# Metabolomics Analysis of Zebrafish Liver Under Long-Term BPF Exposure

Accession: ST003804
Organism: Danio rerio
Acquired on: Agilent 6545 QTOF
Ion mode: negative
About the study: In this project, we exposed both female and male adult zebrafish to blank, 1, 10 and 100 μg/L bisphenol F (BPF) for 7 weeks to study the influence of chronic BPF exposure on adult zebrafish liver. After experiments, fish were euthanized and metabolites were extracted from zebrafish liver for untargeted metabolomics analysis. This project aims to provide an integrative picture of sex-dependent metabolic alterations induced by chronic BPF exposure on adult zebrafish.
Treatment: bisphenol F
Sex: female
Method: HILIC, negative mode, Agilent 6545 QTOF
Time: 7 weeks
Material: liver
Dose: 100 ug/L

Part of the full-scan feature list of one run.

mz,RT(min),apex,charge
344.1,5.75,4.3e2,-
195.1,5.77,4.9e3,-
85.0,5.77,6.2e2,-
236.1,5.77,5.5e2,-
349.2,5.77,4.5e2,-
227.0,5.79,6.8e2,-
173.0,5.80,8.9e2,-
147.0,5.82,1.4e3,-
190.0,5.82,5.0e2,-
165.0,5.87,1.1e4,-
160.1,5.87,1.1e3,-
128.0,5.87,1.0e3,-
172.0,5.87,5.7e2,-
196.1,5.87,4.4e2,-
119.0,5.89,5.5e3,1
359.1,5.89,4.2e3,1
113.0,5.89,2.8e3,-
161.0,5.89,2.7e3,-
131.0,5.89,7.9e2,-
89.0,5.90,1.1e4,1
71.0,5.90,2.7e3,-
547.2,5.90,1.5e3,-
199.0,5.90,4.6e2,-
298.1,5.92,7.5e3,1
101.0,5.92,2.0e3,-
308.1,5.92,9.9e2,-
225.1,5.92,4.3e2,-
118.1,5.94,1.0e4,1
174.0,5.94,2.8e3,-
383.1,5.94,4.4e2,-
355.1,5.94,4.4e2,-
304.1,5.95,3.2e3,-
87.0,5.95,2.0e3,-
115.0,5.95,1.9e3,-
363.1,5.95,1.8e3,-
146.0,5.95,1.4e3,-
175.0,5.97,1.3e5,1
124.0,5.97,3.2e4,-
351.1,5.97,4.7e3,1
362.1,5.97,4.7e2,-
